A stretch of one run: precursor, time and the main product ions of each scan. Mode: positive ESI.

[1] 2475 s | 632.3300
614.589(100)|613.915(77)|440.687(51)|
481.098(40)|569.641(29)|576.218(28)|
534.406(25)|464.043(23)|162.958(21)|
475.410(21)|325.889(21)|266.134(21)|
579.433(20)|203.229(20)|573.345(18)|
520.220(18)|547.395(18)|571.856(17)

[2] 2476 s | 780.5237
639.685(100)|762.702(26)|682.516(21)|
720.749(11)|722.426(10)|465.396(8)|
417.334(8)|525.260(8)|518.447(7)|
763.358(7)|392.479(7)|738.096(7)|
650.785(6)|559.563(4)

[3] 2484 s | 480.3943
480.401(100)|174.148(14)|128.954(3)|
196.130(2)|263.000(2)|451.922(2)|
226.164(2)|349.821(2)|302.720(2)|
435.999(1)|145.859(1)|348.671(1)|
451.873(1)

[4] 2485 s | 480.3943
435.342(100)|434.322(19)

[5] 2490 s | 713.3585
650.408(100)|695.485(47)|615.548(44)|
589.502(32)|653.411(30)|649.382(21)|
670.563(20)|577.228(15)|654.440(12)|
446.775(11)|435.067(11)|362.062(10)|
614.512(10)|657.269(10)|643.358(9)|
672.651(9)|668.752(8)|572.609(8)

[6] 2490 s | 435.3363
98.984(100)|210.949(20)|171.149(15)|
154.122(14)|208.952(7)|212.946(5)

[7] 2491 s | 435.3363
322.904(100)|324.985(36)|320.943(24)|
417.430(11)|277.152(11)|210.914(10)|
290.333(9)|418.384(8)|291.149(8)|
276.271(7)|323.953(6)|141.025(6)|
171.162(5)|127.141(4)|225.128(4)

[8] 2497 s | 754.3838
655.543(100)|656.653(51)|184.054(45)|
498.582(42)|737.492(39)|736.491(37)|
709.326(34)|715.404(33)|619.303(32)|
735.770(31)|613.560(29)|612.520(28)|
718.534(24)|633.545(20)|479.566(19)|
677.433(18)|722.401(18)|390.727(17)

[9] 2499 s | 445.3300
428.322(100)|362.352(29)|429.140(28)|
307.230(16)|289.254(14)|206.063(13)|
139.178(13)|427.316(12)|141.122(6)|
169.961(5)|329.050(5)|363.181(5)|
341.185(4)

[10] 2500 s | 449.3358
431.340(100)|404.070(40)|393.235(35)|
432.129(28)|295.286(21)|385.814(16)|
389.425(14)|364.172(14)|124.110(13)|
123.061(12)|294.140(12)|265.251(11)|
349.302(11)|404.784(10)|290.125(10)|
421.391(9)|155.037(9)|386.435(8)

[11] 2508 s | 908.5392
724.610(100)|649.542(32)|723.838(10)|
824.684(9)|811.727(4)

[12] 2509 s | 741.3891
678.400(100)|681.494(42)|723.508(27)|
600.579(16)|677.723(15)|722.474(14)|
696.589(12)|599.664(11)|643.577(11)|
659.244(8)|497.650(8)|724.621(8)|
682.609(8)|503.516(7)|436.918(6)|
585.289(6)|642.786(6)|621.646(6)

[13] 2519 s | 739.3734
694.405(100)|721.473(84)|680.561(56)|
641.706(38)|693.432(35)|722.490(30)|
598.446(29)|682.411(28)|729.871(22)|
597.532(21)|640.605(21)|618.753(20)|
675.502(18)|325.326(16)|720.691(16)|
375.271(15)|337.335(15)|725.308(14)

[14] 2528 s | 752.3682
653.597(100)|734.715(77)|667.290(59)|
611.586(54)|692.929(54)|733.611(47)|
654.600(38)|392.395(37)|735.485(36)|
631.482(35)|184.031(28)|635.375(27)|
357.365(25)|623.348(25)|341.284(22)|
720.520(22)|697.734(19)|706.545(18)

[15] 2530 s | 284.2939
266.236(100)|248.240(56)|267.247(23)|
249.245(10)

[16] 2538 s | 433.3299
289.073(100)|275.056(90)|320.865(49)|
141.026(43)|322.837(38)|127.136(28)|
307.214(16)|85.044(16)|148.996(11)|
318.973(9)|293.147(8)|321.792(7)|
210.858(5)

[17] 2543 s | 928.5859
286.990(100)|287.993(15)|623.502(11)

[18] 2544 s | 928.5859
623.549(100)|286.923(85)|287.916(8)|
664.501(7)|663.548(6)|883.614(5)

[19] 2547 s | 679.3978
621.452(100)|661.510(17)|341.107(13)|
662.444(9)|589.557(9)|631.705(8)|
650.581(7)|406.203(6)|533.486(6)|
550.539(6)|516.195(6)|395.435(5)|
619.916(5)|580.024(5)|327.268(5)|
622.354(5)|633.504(5)|600.331(5)

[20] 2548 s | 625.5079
314.258(100)|313.324(43)|239.251(25)|
315.278(25)|369.310(23)|368.268(19)|
294.238(19)|241.223(18)|227.084(17)|
254.218(16)|171.066(14)|225.191(14)|
159.059(13)|243.099(11)|183.048(11)|
384.469(11)|339.392(11)|240.229(11)

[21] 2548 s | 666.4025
621.309(100)|509.185(45)|565.247(13)|
335.176(12)|279.114(10)|453.121(9)|
227.200(8)|271.205(7)|433.153(7)

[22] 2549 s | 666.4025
621.439(100)|309.322(43)|649.859(5)

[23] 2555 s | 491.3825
473.447(100)|446.462(81)|474.390(19)|
445.451(14)|431.440(10)|329.301(8)|
429.471(6)|403.417(6)|112.993(6)|
437.436(5)|430.747(4)|408.875(4)

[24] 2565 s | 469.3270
329.248(100)|451.449(19)|330.206(15)|
366.260(14)|452.373(11)|368.224(9)|
310.269(9)|424.397(8)|171.051(4)|
365.331(4)|409.274(4)

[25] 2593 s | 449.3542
309.162(100)|141.093(76)|308.165(73)|
142.073(67)|290.185(61)|431.381(41)|
291.219(37)|85.121(20)|289.167(17)|
432.443(14)|307.242(14)|393.256(12)|
404.323(10)|143.165(10)|168.059(9)|
167.052(8)|100.101(8)|433.274(8)

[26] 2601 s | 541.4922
523.362(100)|524.372(100)|496.406(85)|
508.270(45)|483.485(33)|367.322(28)|
310.131(26)|511.361(25)|453.459(25)|
481.411(25)|309.091(23)|405.801(22)|
431.270(21)|201.131(20)|485.323(17)|
356.408(17)|423.522(17)|410.209(15)

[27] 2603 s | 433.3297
98.984(100)|350.241(34)|416.288(34)|
210.950(28)|208.953(22)|149.023(19)|
208.070(17)|170.096(6)|320.918(5)|
292.299(4)

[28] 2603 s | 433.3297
320.885(100)|322.889(66)|416.297(58)|
275.068(42)|350.245(30)|289.142(23)|
127.155(15)|148.913(15)|207.930(14)|
141.016(12)|318.886(10)|210.965(10)|
208.966(8)|415.344(6)|307.150(6)|
99.088(4)|85.102(4)|170.135(4)

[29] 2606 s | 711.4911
693.034(100)|531.455(77)|530.544(35)|
371.209(26)|625.459(24)|263.279(23)|
651.156(23)|548.806(22)|519.753(18)|
532.679(17)|497.292(17)|424.706(16)|
533.624(15)|528.722(14)|476.579(13)|
529.605(13)|641.415(13)|683.699(12)

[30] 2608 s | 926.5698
839.454(100)|509.202(31)|286.989(29)|
308.969(17)|268.977(11)|279.334(9)|
467.822(8)|839.172(8)|511.889(8)|
799.345(7)|470.220(7)|533.185(7)|
137.960(7)|111.054(7)|122.115(7)|
901.724(7)|314.993(6)

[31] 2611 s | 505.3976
487.426(100)|488.412(9)|460.376(7)|
358.299(5)|441.352(4)

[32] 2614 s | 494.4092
449.390(100)|476.467(18)|448.338(12)|
439.358(5)|232.094(4)

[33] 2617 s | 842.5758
622.440(100)|824.617(60)|806.625(39)|
524.433(23)|662.499(22)|184.042(11)|
657.648(10)|825.652(8)|625.504(6)|
313.275(5)|556.393(4)|779.596(4)|
782.401(4)

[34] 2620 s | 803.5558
786.546(100)|219.147(89)|220.125(68)|
785.484(21)|730.261(16)|221.146(13)|
184.081(6)|203.142(6)|204.069(5)|
784.785(5)|562.352(4)|561.620(4)

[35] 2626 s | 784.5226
184.073(100)|219.174(14)|686.430(11)|
260.165(6)|220.177(6)

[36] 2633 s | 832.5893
184.073(100)|220.177(30)|219.174(26)|
207.998(12)|221.181(10)|647.496(4)

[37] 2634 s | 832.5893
647.511(100)|219.126(96)|220.125(80)|
184.027(30)|814.627(26)|355.082(19)|
745.601(19)|221.165(18)|646.820(13)|
734.810(13)|787.720(12)|207.995(9)|
378.166(7)|222.193(7)|203.153(6)|
624.689(6)|800.637(5)|665.607(5)

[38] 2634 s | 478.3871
460.333(100)|235.080(99)|236.084(74)|
180.038(41)|149.023(34)|379.276(31)|
207.056(20)|461.311(17)|206.054(12)|
378.272(12)|181.042(11)|224.064(10)|
319.807(7)|317.829(7)|169.088(7)|
216.120(7)|390.368(7)|222.141(7)

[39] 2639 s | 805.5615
787.693(100)|588.466(73)|370.245(38)|
241.182(13)|598.603(10)|788.630(9)|
620.694(8)|539.401(7)|747.539(7)|
369.286(7)|715.691(7)|411.198(6)|
772.261(6)|724.853(5)|185.076(5)|
745.712(5)|184.045(5)|700.469(4)

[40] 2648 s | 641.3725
623.558(100)|365.427(43)|383.449(35)|
578.598(25)|195.058(20)|596.322(20)|
583.442(19)|624.396(19)|341.359(18)|
569.600(16)|395.297(15)|542.619(12)|
366.744(11)|581.416(11)|517.581(11)|
471.443(9)|294.268(8)|337.118(8)

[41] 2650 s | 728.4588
184.031(100)|665.661(36)|710.622(26)|
390.396(18)|696.413(16)|711.588(13)|
670.670(13)|669.502(12)|630.495(11)|
413.400(10)|199.095(9)|720.039(9)|
668.724(9)|685.731(8)|349.255(8)|
671.665(8)|417.506(8)|656.835(8)

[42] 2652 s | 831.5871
646.543(100)|744.583(68)|624.520(33)|
218.959(20)|549.113(14)|184.053(9)|
733.707(8)

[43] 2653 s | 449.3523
141.027(100)|290.265(82)|291.242(70)|
308.327(63)|143.162(50)|142.098(42)|
313.329(37)|309.207(36)|289.232(29)|
403.781(18)|151.012(14)|116.066(12)|
223.202(10)|193.021(8)|181.053(8)|
239.195(6)|86.012(5)|434.308(5)

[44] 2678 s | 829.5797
219.113(100)|184.099(24)|742.486(15)|
744.553(10)|811.670(8)|203.105(8)|
784.059(4)

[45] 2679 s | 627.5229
340.260(100)|341.259(60)|339.273(43)|
269.156(6)|270.211(5)|345.290(4)

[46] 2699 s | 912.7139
727.740(100)|649.605(75)|895.569(49)|
652.654(43)|651.683(42)|771.777(39)|
629.847(28)|650.737(25)|628.371(23)|
894.687(20)|474.444(17)|681.808(13)|
745.577(12)|880.673(10)|283.902(9)|
726.863(9)|277.339(9)|729.692(9)

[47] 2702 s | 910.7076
650.612(100)|725.662(84)|648.617(51)|
649.554(51)|283.015(19)|284.996(13)|
647.467(9)|284.104(9)|892.658(9)|
812.841(7)|724.981(6)|627.473(6)|
626.646(5)|628.535(5)

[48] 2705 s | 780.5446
184.045(100)|639.530(25)|185.164(9)|
452.449(6)|243.096(4)

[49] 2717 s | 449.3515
291.113(100)|290.156(94)|141.063(64)|
142.041(57)|289.110(43)|308.222(20)|
309.207(14)|99.086(13)|85.086(10)|
143.108(7)|307.104(4)

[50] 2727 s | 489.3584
472.346(100)|471.395(65)|350.348(34)|
406.304(24)|208.108(9)|473.339(8)|
388.247(8)|206.106(4)

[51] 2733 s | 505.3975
460.338(100)|487.457(34)|488.383(18)|
469.554(15)|335.292(12)|445.337(10)|
486.794(9)|458.456(8)|291.265(7)|
470.353(5)|224.174(5)|152.165(5)|
313.095(4)

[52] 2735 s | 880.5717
183.986(100)|184.974(22)|793.549(13)|
695.534(10)|708.452(8)|185.942(8)

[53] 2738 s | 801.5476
618.521(100)|184.026(99)|783.716(91)|
787.514(65)|742.438(60)|490.538(53)|
703.520(50)|466.412(48)|770.849(44)|
655.995(42)|391.290(41)|340.189(41)|
696.529(17)|616.618(15)

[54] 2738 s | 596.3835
439.202(100)|495.264(48)|383.139(13)|
551.327(8)

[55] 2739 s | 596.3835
551.350(100)|223.097(5)|578.188(5)

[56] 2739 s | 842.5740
718.574(100)|218.008(21)|783.657(9)|
701.769(8)|220.262(5)|755.786(5)|
719.724(5)|535.201(5)|592.517(4)

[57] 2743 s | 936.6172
918.684(100)|816.777(46)|919.699(25)|
816.020(21)|790.935(17)|804.471(13)|
876.660(13)|737.470(13)|813.598(12)|
882.681(11)|649.617(11)|792.855(10)|
630.455(10)|849.536(9)|626.448(9)|
761.543(9)|817.517(9)|607.347(9)

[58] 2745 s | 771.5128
599.638(100)|673.588(21)|630.613(8)|
645.524(8)|753.638(7)|343.342(6)|
313.143(5)|600.818(4)|503.257(4)

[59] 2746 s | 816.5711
599.523(100)|816.581(97)|198.940(22)|
716.067(11)|662.473(9)|640.571(7)|
560.525(5)|287.346(4)|786.717(4)

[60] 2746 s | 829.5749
184.073(100)|219.173(79)|742.441(30)|
178.971(14)|185.076(11)|646.481(7)|
673.521(7)|166.795(4)|360.710(4)

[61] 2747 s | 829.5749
770.631(100)|742.551(76)|731.414(69)|
811.554(50)|688.638(42)|502.399(32)|
772.343(31)|661.553(25)|753.085(17)|
313.353(15)

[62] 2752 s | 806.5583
183.994(100)|588.420(85)|370.206(43)|
665.614(40)|621.582(34)|185.019(16)|
719.637(14)|788.693(11)|186.074(9)|
241.180(6)|599.625(4)

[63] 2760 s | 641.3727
339.254(100)|626.344(56)|469.361(47)|
355.348(42)|567.728(31)

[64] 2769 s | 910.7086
725.596(100)|650.602(17)|851.429(14)|
727.609(9)|649.557(5)|648.643(4)|
823.362(4)

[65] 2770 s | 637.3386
581.350(100)|325.194(17)|367.260(16)|
327.206(12)|431.220(11)|281.265(7)|
375.064(5)|233.152(5)|297.277(5)

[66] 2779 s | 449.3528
149.023(100)|150.026(99)|151.028(32)|
447.345(9)|113.967(8)|184.988(8)|
428.825(7)|290.289(6)|135.864(6)|
96.004(5)

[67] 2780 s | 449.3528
291.118(100)|290.146(73)|141.088(43)|
142.098(34)|289.158(33)|143.137(14)|
431.335(11)|308.181(7)|309.227(7)|
404.209(7)|100.135(6)|150.050(4)

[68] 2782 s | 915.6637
469.357(100)|897.641(18)|610.634(8)|
898.595(8)|857.692(7)|829.331(6)|
856.404(6)|730.553(4)

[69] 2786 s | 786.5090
645.597(100)|743.565(12)|688.514(10)|
601.745(8)|727.620(5)|184.006(4)

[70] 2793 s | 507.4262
462.391(100)|489.419(23)

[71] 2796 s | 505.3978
460.317(100)|487.420(76)|505.402(41)|
496.794(22)|461.242(20)|417.380(10)|
459.181(10)|473.489(10)|234.989(8)|
309.110(8)|488.335(8)|463.396(7)|
301.278(7)|449.318(6)|442.319(6)|
168.972(6)|478.309(5)|223.118(5)

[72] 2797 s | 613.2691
596.372(100)|327.378(57)|374.185(16)|
586.644(15)|340.010(14)|283.098(12)|
597.363(11)|281.770(10)|265.226(7)|
527.934(7)|441.431(5)

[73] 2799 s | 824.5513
806.683(100)|184.067(74)|683.772(56)|
639.502(41)|504.427(33)|665.551(27)|
341.338(20)|765.556(20)|652.508(20)|
778.862(16)|367.228(15)|552.283(13)|
385.360(11)|507.941(10)|789.512(9)|
638.578(8)|763.677(8)|662.607(8)

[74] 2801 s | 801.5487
793.146(100)|783.861(39)|549.507(36)|
321.243(34)|766.641(33)|764.969(31)|
645.731(23)|483.572(19)|742.662(18)|
518.433(16)|758.857(14)|184.036(12)|
653.280(11)|618.332(10)|625.567(10)|
349.370(9)|767.880(8)|219.219(7)

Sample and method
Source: Mus musculus
Mass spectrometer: LTQ Orbitrap Velos
Extract: MPLEx chloroform/methanol, lipid phase
Material: brain cortex
Strain: C57BL/6J
Method: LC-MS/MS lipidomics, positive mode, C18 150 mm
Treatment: West Nile virus E218A mutant
Time: 4 days
Study: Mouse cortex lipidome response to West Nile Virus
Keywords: omics, lipidomics, WNV
Accession: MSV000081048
